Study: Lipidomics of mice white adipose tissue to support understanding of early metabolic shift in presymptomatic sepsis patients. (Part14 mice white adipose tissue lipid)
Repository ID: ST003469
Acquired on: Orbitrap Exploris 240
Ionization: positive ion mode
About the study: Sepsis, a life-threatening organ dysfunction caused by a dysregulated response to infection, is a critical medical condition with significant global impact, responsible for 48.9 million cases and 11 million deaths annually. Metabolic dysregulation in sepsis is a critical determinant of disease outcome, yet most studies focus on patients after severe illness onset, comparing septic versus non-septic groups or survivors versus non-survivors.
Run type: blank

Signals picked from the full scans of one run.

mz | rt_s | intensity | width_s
866.887 | 800 | 4.9e5 | 5
767.788 | 800 | 4.9e5 | 8
812.223 | 800 | 4.9e5 | 6
921.675 | 800 | 4.6e5 | 5
839.493 | 800 | 4.6e5 | 5
848.748 | 800 | 4.5e5 | 7
803.092 | 800 | 4.5e5 | 7
833.990 | 800 | 4.3e5 | 5
779.129 | 800 | 4.2e5 | 8
767.676 | 800 | 4.2e5 | 7
828.485 | 800 | 4.0e5 | 7
787.027 | 800 | 4.0e5 | 5
813.153 | 800 | 4.0e5 | 7
861.508 | 800 | 3.9e5 | 8
874.516 | 800 | 3.8e5 | 5
774.072 | 800 | 3.8e5 | 12
939.301 | 800 | 3.8e5 | 7
837.617 | 800 | 3.7e5 | 10
859.508 | 800 | 3.7e5 | 5
888.652 | 800 | 3.6e5 | 12
919.673 | 800 | 3.6e5 | 12
874.392 | 800 | 3.6e5 | 3
865.010 | 800 | 3.4e5 | 7
798.476 | 800 | 3.3e5 | 7
821.108 | 800 | 3.2e5 | 8
813.599 | 800 | 3.2e5 | 10
824.493 | 800 | 3.2e5 | 5
948.694 | 800 | 3.0e5 | 11
852.379 | 800 | 3.0e5 | 6
879.401 | 800 | 2.4e5 | 5
879.517 | 800 | 2.3e5 | 5
785.581 | 800 | 7.7e5 | 8
751.557 | 800 | 6.6e5 | 10
854.128 | 800 | 4.9e5 | 8
769.235 | 800 | 4.8e5 | 9
800.144 | 800 | 4.6e5 | 5
791.806 | 800 | 4.4e5 | 4
962.316 | 800 | 4.2e5 | 7
841.368 | 800 | 4.1e5 | 7
829.165 | 800 | 3.8e5 | 4
805.150 | 800 | 3.7e5 | 5
854.253 | 800 | 3.6e5 | 8
939.696 | 800 | 3.6e5 | 6
815.851 | 800 | 3.5e5 | 8
950.504 | 800 | 3.4e5 | 5
813.041 | 800 | 3.3e5 | 5
881.263 | 800 | 3.2e5 | 3
819.270 | 800 | 3.2e5 | 4
813.849 | 800 | 3.1e5 | 4
890.526 | 800 | 3.1e5 | 5
785.249 | 800 | 2.9e5 | 6
783.690 | 800 | 2.8e5 | 6
817.481 | 800 | 2.7e5 | 5
771.570 | 800 | 2.5e5 | 8
814.937 | 801 | 6.9e5 | 4
795.255 | 801 | 5.8e5 | 5
808.149 | 801 | 5.1e5 | 3
793.474 | 801 | 4.9e5 | 7
962.515 | 801 | 4.6e5 | 5
809.597 | 801 | 4.4e5 | 8
804.597 | 801 | 4.1e5 | 9
796.699 | 801 | 3.9e5 | 4
769.124 | 801 | 3.8e5 | 4
816.155 | 801 | 3.5e5 | 5
846.748 | 801 | 3.5e5 | 7
749.888 | 801 | 3.5e5 | 13
1212.896 | 801 | 3.4e5 | 6
790.138 | 801 | 3.1e5 | 3
809.705 | 801 | 2.8e5 | 7
974.127 | 801 | 2.8e5 | 8
809.488 | 801 | 2.7e5 | 5
452.395 | 801 | 2.5e5 | 8
985.732 | 802 | 5.6e5 | 4
846.626 | 802 | 5.4e5 | 12
830.489 | 802 | 4.3e5 | 3
782.133 | 802 | 4.0e5 | 8
804.486 | 802 | 3.7e5 | 7
1213.147 | 802 | 3.7e5 | 6
973.720 | 802 | 3.7e5 | 7
791.585 | 802 | 3.6e5 | 17
775.575 | 802 | 3.6e5 | 13
834.286 | 802 | 3.5e5 | 6
884.899 | 802 | 3.3e5 | 4
796.808 | 802 | 3.2e5 | 5
752.891 | 802 | 3.1e5 | 4
1227.908 | 802 | 2.9e5 | 5
790.364 | 802 | 2.6e5 | 4
610.540 | 802 | 1.2e6 | 4
605.584 | 802 | 7.4e5 | 3
626.514 | 802 | 5.3e5 | 3
805.036 | 802 | 3.9e5 | 6
822.608 | 802 | 3.8e5 | 3
1009.151 | 802 | 3.4e5 | 7
835.500 | 802 | 3.4e5 | 5
844.623 | 802 | 3.4e5 | 4
811.487 | 802 | 3.3e5 | 5
985.934 | 802 | 2.9e5 | 4
1227.657 | 802 | 2.7e5 | 4
897.661 | 802 | 2.6e5 | 4
872.142 | 802 | 2.3e5 | 4
824.276 | 803 | 5.5e5 | 6
997.342 | 803 | 4.7e5 | 5
807.930 | 803 | 4.0e5 | 5
799.806 | 803 | 3.8e5 | 5
570.547 | 803 | 3.1e5 | 3
974.326 | 803 | 2.9e5 | 7
833.614 | 803 | 2.6e5 | 7
778.580 | 803 | 2.6e5 | 7
824.115 | 803 | 2.5e5 | 6
638.656 | 804 | 8.6e5 | 13
1241.918 | 804 | 3.7e5 | 5
1020.760 | 804 | 3.6e5 | 6
843.798 | 804 | 3.6e5 | 5
1020.358 | 804 | 3.4e5 | 6
848.509 | 804 | 3.1e5 | 7
1256.677 | 804 | 2.7e5 | 5
1256.430 | 804 | 2.6e5 | 5
759.231 | 804 | 2.4e5 | 4
877.646 | 804 | 2.4e5 | 5
565.567 | 804 | 8.4e5 | 13
872.648 | 804 | 4.5e5 | 6
765.577 | 804 | 4.1e5 | 65
1008.746 | 804 | 3.3e5 | 7
853.302 | 804 | 2.9e5 | 6
1008.548 | 804 | 2.9e5 | 6
1032.367 | 804 | 2.9e5 | 3
1270.938 | 804 | 2.8e5 | 3
1271.190 | 804 | 2.6e5 | 6
853.470 | 805 | 2.8e5 | 6
1032.166 | 805 | 2.5e5 | 5
863.311 | 805 | 2.5e5 | 5
1020.157 | 805 | 2.3e5 | 5
882.657 | 805 | 3.6e5 | 3
610.625 | 805 | 3.5e5 | 63
742.270 | 805 | 3.2e5 | 3
863.139 | 805 | 2.9e5 | 11
1020.558 | 805 | 2.9e5 | 6
1031.966 | 805 | 2.8e5 | 5
1044.176 | 805 | 2.5e5 | 5
1043.775 | 806 | 4.0e5 | 6
1043.975 | 806 | 2.8e5 | 6
1055.383 | 806 | 2.6e5 | 5
892.164 | 806 | 2.6e5 | 6
1032.569 | 806 | 2.5e5 | 5
864.522 | 806 | 2.5e5 | 4
1043.375 | 806 | 2.5e5 | 5
1066.992 | 807 | 3.3e5 | 5
1043.574 | 807 | 3.0e5 | 5
750.707 | 807 | 2.4e5 | 5
1078.800 | 807 | 4.1e5 | 3
872.983 | 807 | 2.9e5 | 7
1328.980 | 807 | 2.8e5 | 3
759.142 | 807 | 2.8e5 | 6
759.000 | 807 | 2.6e5 | 4
1055.585 | 807 | 2.5e5 | 5
767.289 | 807 | 2.3e5 | 4
1090.209 | 808 | 3.5e5 | 5
1067.193 | 808 | 3.5e5 | 5
901.671 | 808 | 3.1e5 | 5
1090.409 | 808 | 2.6e5 | 3
783.873 | 808 | 2.5e5 | 5
368.425 | 809 | 5.3e5 | 28
921.186 | 809 | 3.3e5 | 6
1101.817 | 809 | 3.1e5 | 5
1101.416 | 809 | 2.5e5 | 4
1078.400 | 809 | 2.4e5 | 5
911.346 | 809 | 2.4e5 | 5
800.598 | 809 | 2.7e5 | 5
1113.425 | 809 | 2.4e5 | 5
792.022 | 809 | 2.4e5 | 4
1066.792 | 809 | 2.3e5 | 8
1101.615 | 809 | 2.3e5 | 5
1136.642 | 810 | 2.4e5 | 5
800.457 | 811 | 2.3e5 | 7
842.058 | 812 | 2.3e5 | 3
548.504 | 813 | 7.5e5 | 12
569.434 | 813 | 3.3e5 | 13
549.507 | 815 | 3.1e5 | 12
966.317 | 815 | 4.4e5 | 3
1146.326 | 817 | 2.1e6 | 3
1202.390 | 817 | 2.7e5 | 3
708.512 | 820 | 2.5e6 | 59
758.222 | 820 | 1.5e6 | 5
663.454 | 828 | 2.3e6 | 66
746.326 | 828 | 5.5e5 | 5
681.484 | 830 | 7.2e5 | 66
698.255 | 835 | 5.1e5 | 7
680.480 | 836 | 1.5e6 | 65
1278.408 | 836 | 2.4e5 | 3
1220.345 | 837 | 1.3e6 | 3
1040.336 | 839 | 3.2e5 | 3
722.528 | 840 | 1.3e6 | 66
666.687 | 845 | 4.5e5 | 8
593.598 | 845 | 4.2e5 | 9
685.436 | 846 | 9.6e5 | 60
701.409 | 846 | 4.1e5 | 52
665.461 | 846 | 2.8e5 | 65
686.440 | 849 | 5.1e5 | 58
736.543 | 850 | 1.2e7 | 65
832.240 | 851 | 1.5e6 | 3
